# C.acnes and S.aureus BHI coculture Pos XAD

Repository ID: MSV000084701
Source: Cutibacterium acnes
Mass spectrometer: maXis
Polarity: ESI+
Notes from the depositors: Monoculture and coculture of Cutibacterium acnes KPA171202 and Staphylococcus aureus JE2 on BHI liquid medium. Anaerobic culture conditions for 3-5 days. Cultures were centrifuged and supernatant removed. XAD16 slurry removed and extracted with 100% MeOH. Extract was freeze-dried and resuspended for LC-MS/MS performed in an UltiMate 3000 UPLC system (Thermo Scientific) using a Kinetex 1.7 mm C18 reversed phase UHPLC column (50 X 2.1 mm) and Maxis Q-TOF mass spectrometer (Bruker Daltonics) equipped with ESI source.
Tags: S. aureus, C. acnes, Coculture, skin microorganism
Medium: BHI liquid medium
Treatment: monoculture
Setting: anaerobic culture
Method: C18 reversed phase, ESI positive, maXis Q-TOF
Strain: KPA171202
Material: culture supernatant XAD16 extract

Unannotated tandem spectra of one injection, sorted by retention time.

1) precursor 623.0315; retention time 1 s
strong (>30%): 477.9893 540.0057 558.0171 623.0323
medium (5-30%): 393.9698 413.9754 415.9724 455.9865 475.9924 541.0040

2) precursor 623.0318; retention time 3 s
strong (>30%): 477.9879 540.0046 558.0160 623.0320
medium (5-30%): 393.9695 413.9731 415.9729 455.9861 475.9933 541.0051

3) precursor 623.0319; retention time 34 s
strong (>30%): 477.9893 540.0059 558.0181 623.0325
medium (5-30%): 331.9534 393.9698 413.9745 415.9736 455.9877 475.9923

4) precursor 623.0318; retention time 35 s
strong (>30%): 477.9871 540.0051 558.0178 623.0314
medium (5-30%): 331.9522 393.9685 413.9756 415.9724 455.9876 475.9918

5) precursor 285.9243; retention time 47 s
strong (>30%): 110.0710 156.0775 211.1184 231.1238 235.1179
medium (5-30%): 112.0862 176.1202 207.1222 228.1442 284.1337

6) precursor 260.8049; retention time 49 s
strong (>30%): 110.0714 156.0762 235.1181
medium (5-30%): 112.0869 162.1019 207.1238 217.1070 236.1211 249.1444 253.1272

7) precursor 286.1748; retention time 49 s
strong (>30%): 110.0712 156.0762 211.1180 228.1447 235.1181
medium (5-30%): 166.0608 207.1228 217.1082 231.1229 253.1283

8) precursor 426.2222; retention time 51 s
strong (>30%): 110.0717 156.0767 207.1237 211.1195 235.1177 253.1283
medium (5-30%): 228.1451 348.1760 365.2035 426.2225

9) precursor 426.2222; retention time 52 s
strong (>30%): 191.0759
medium (5-30%): 110.0708 156.0769 177.0609 207.1233 228.1442 235.1178 253.1297 359.1660 365.2024

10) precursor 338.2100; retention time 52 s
strong (>30%): 191.0758 200.0406
medium (5-30%): 110.0710 156.0762 176.1187 177.0603 209.0865 231.1243 271.0791 335.2170

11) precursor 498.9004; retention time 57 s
strong (>30%): 158.9632 226.9510
medium (5-30%): 177.0598 191.0763 430.2032
weak (<5%): 200.0370 345.1465 359.1674 363.1624 432.1786

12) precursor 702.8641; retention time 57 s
strong (>30%): 226.9508
medium (5-30%): 158.9629 177.0594 191.0761 362.9255 430.1993 430.9139
weak (<5%): 200.0394 294.9382 359.1659

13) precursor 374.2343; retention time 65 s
strong (>30%): 229.1540 231.1235
medium (5-30%): 110.0706 129.1013 183.1491 226.1554 230.1569 237.1343 254.1596 271.1858

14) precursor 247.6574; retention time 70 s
strong (>30%): 110.0716 231.1231
medium (5-30%): 129.1019 166.0595 176.1175 183.1481 221.1381 229.1558 232.1259 235.1190

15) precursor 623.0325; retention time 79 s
strong (>30%): 477.9890 540.0065 558.0168 623.0317
medium (5-30%): 331.9540 393.9687 413.9755 415.9714 455.9872 475.9920

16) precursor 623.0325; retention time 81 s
strong (>30%): 477.9886 540.0045 623.0314
medium (5-30%): 331.9520 393.9717 413.9772 415.9720 455.9864 475.9920 558.0155

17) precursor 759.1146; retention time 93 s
strong (>30%): 622.0312
medium (5-30%): 121.0645 138.0916 623.0417
weak (<5%): 103.0536 226.1560 477.9788 540.0010 621.9353 624.0399

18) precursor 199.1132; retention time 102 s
strong (>30%): 110.0714
medium (5-30%): 111.0733 166.0605 178.1347 181.1076 197.0906
weak (<5%): 138.0668 141.0638 156.0762 190.1317

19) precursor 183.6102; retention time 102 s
strong (>30%): 110.0712
medium (5-30%): 111.0749 136.0756 156.0764
weak (<5%): 114.0553 116.0705 123.0440 157.0956 162.1000

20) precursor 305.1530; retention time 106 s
strong (>30%): 227.1130 244.1402
medium (5-30%): 136.0757 185.0939 201.1241 203.1046 209.1024 228.1156 245.1439
weak (<5%): 129.1029

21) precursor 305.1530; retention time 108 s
strong (>30%): 227.1132 244.1396
medium (5-30%): 136.0759 138.0661 173.1293 185.0938 203.1002 209.1023 228.1170 245.1435

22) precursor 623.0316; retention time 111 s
strong (>30%): 477.9884 540.0073 558.0157 623.0319
medium (5-30%): 393.9699 413.9765 415.9720 455.9858 475.9939 541.0093

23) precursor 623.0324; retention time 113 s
strong (>30%): 477.9880 540.0059 558.0170 623.0325
medium (5-30%): 331.9517 393.9688 415.9723 455.9866 475.9933 541.0086

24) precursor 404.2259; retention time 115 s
strong (>30%): 147.0763 244.1283
medium (5-30%): 110.0718 129.1019 227.1021 231.1227 245.1312 266.1265 266.1591 299.1704

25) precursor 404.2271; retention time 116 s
strong (>30%): 147.0763 244.1290
medium (5-30%): 110.0710 130.0484 227.1024 231.1235 245.1327 266.1260 266.1624 351.1386

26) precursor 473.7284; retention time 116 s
strong (>30%): 129.1016 143.1171 171.0771 177.0878 187.1069 299.1709
medium (5-30%): 159.0785 186.1241 302.1020 388.6758

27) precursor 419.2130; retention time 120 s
strong (>30%): 155.0821 187.1071 197.1030 214.1312 384.1987
medium (5-30%): 129.1039 188.1110 244.1308 263.1060 320.1222

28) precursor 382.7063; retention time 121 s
strong (>30%): 110.0713 129.1026 187.1066 231.1219 254.1587 311.1859
medium (5-30%): 127.0874 155.0810 156.0762 227.1022

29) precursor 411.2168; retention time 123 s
strong (>30%): 127.0889 129.1020 155.0813 187.1074 190.9625 244.1264 244.1621 262.1450 368.2046 409.2083

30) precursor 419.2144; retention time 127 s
strong (>30%): 187.1071 197.1026 384.1967
medium (5-30%): 127.0866 129.1020 155.0818 171.0747 214.1311 268.1295 357.1741

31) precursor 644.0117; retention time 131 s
strong (>30%): 175.1179 244.1648 330.1097 457.2032 486.2230 580.3090
medium (5-30%): 147.1136 171.0764 488.1974 644.0134

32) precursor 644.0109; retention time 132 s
strong (>30%): 244.1658 300.1154 330.1107 457.2025 580.3064
medium (5-30%): 147.1114 175.1199 315.2035 488.1993 644.0107

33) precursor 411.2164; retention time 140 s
strong (>30%): 187.1073
medium (5-30%): 127.0855 155.0804 171.0760 228.1309 244.1305 311.1803 340.2077 357.1739 368.2023

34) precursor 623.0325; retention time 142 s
strong (>30%): 477.9886 540.0058 558.0170 623.0317
medium (5-30%): 331.9544 393.9680 413.9728 415.9717 455.9849 475.9926

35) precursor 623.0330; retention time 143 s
strong (>30%): 477.9884 540.0049 558.0152 623.0322
medium (5-30%): 393.9708 413.9774 415.9700 455.9873 475.9914 541.0095

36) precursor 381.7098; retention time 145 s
strong (>30%): 129.1021 136.0750 215.1376
medium (5-30%): 110.0734 137.0764 147.0451 181.0978 239.1508 240.1337 343.2354

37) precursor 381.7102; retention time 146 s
strong (>30%): 129.1020 136.0750 215.1388
medium (5-30%): 119.0498 137.0788 147.0444 181.0966 239.1119 239.1493 240.1332

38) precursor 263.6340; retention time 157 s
strong (>30%): 110.0712 227.1135
medium (5-30%): 111.0724 143.1191 156.0771 166.0601 209.1033 228.1143 244.1619 251.1480

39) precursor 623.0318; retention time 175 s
strong (>30%): 477.9882 540.0056 558.0176 623.0320
medium (5-30%): 331.9533 393.9698 413.9753 415.9716 455.9897 475.9928

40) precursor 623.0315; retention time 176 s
strong (>30%): 477.9881 540.0079 558.0156 623.0318
medium (5-30%): 393.9713 413.9758 415.9699 455.9876 475.9940 541.0076

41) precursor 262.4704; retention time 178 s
strong (>30%): 110.0715 157.1332 181.0968 244.1636
medium (5-30%): 111.0721 129.1013 147.1143 156.0763 197.0940 227.1143

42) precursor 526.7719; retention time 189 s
strong (>30%): 203.1014 341.2171
medium (5-30%): 110.0707 204.1043 223.1537 226.1158 244.1281 244.1650 251.1472 361.1961

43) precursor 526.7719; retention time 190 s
strong (>30%): 203.1020 223.1546
medium (5-30%): 110.0723 166.0525 204.1068 244.1316 251.1497 341.2173 361.1977 379.2083

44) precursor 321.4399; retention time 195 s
strong (>30%): 110.0711 231.1231
medium (5-30%): 120.0802 129.1018 183.1499 221.1378 232.1250 244.1620 249.1316 266.1252

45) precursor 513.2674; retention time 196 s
strong (>30%): 127.0874 129.1006 155.0807 203.1033 244.1283 260.1254 311.1721
medium (5-30%): 226.1535 231.1225 513.2667

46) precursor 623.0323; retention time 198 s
strong (>30%): 477.9862 540.0016 558.0135 623.0246
medium (5-30%): 331.9533 393.9695 413.9764 415.9717 455.9847 475.9894

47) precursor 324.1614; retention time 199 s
strong (>30%): 272.1352
medium (5-30%): 110.0715 120.0808 183.1501 200.1503 213.0863 229.1546 231.1237 271.1504 273.1372

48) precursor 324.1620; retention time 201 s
strong (>30%): 272.1344
medium (5-30%): 178.0892 183.1479 200.1500 210.0891 213.0862 229.1540 255.1084 271.1506 273.1382

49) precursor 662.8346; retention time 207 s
strong (>30%): 662.8386
medium (5-30%): 155.0832 175.1187 187.1075 189.0855 244.1278 327.1752 399.1946 414.2007 660.2945

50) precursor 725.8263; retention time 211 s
strong (>30%): 187.1068 357.1757 454.2280 511.2508 616.2933
medium (5-30%): 512.2510 563.7737 564.2750 644.7977 725.8290

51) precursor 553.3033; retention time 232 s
strong (>30%): 155.0813 171.0763 183.1487 217.1179 314.1704 353.2172 411.7272 496.7614 497.2637 553.3030

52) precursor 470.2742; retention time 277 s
strong (>30%): 228.1014 229.1540 245.1280
medium (5-30%): 127.0864 155.0809 172.1117 183.1491 230.1581 410.2493 467.2727

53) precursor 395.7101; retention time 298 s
strong (>30%): 120.0804 136.0751 155.0815 217.1324 229.1536 233.1276 245.1279 261.1229 318.1429
medium (5-30%): 302.1486

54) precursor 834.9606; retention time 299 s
strong (>30%): 229.1550 292.1290 377.1820 421.1707 834.9626
medium (5-30%): 230.1136 244.1266 428.2143 624.8754 730.3792

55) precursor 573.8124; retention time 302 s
strong (>30%): 171.1483 227.1019 344.1801 426.2173 474.7429 475.2447
medium (5-30%): 199.1073 199.1429 455.2645 475.7469

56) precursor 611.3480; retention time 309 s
strong (>30%): 245.1124
medium (5-30%): 169.1332 197.1276 246.1161 296.1958 342.1804 395.2639 455.2639 583.3231 584.3267

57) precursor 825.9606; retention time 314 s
strong (>30%): 344.1804 583.3240 725.4189
medium (5-30%): 227.1024 230.1123 244.1276 345.1844 626.3500 707.4080 726.4226

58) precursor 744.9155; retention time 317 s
strong (>30%): 169.1327 229.1539 338.1336 409.2064 437.2019
medium (5-30%): 197.1271 230.1575 438.2050 550.2860 686.3969

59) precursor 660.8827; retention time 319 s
strong (>30%): 227.1024 245.1125 296.1952 344.1805 583.3237
medium (5-30%): 197.1275 199.1069 342.1809 345.1823 455.2642

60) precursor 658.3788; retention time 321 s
strong (>30%): 245.1126 583.3238
medium (5-30%): 215.1385 246.1163 332.1433 342.1807 344.1814 455.2646 584.3273 655.3873
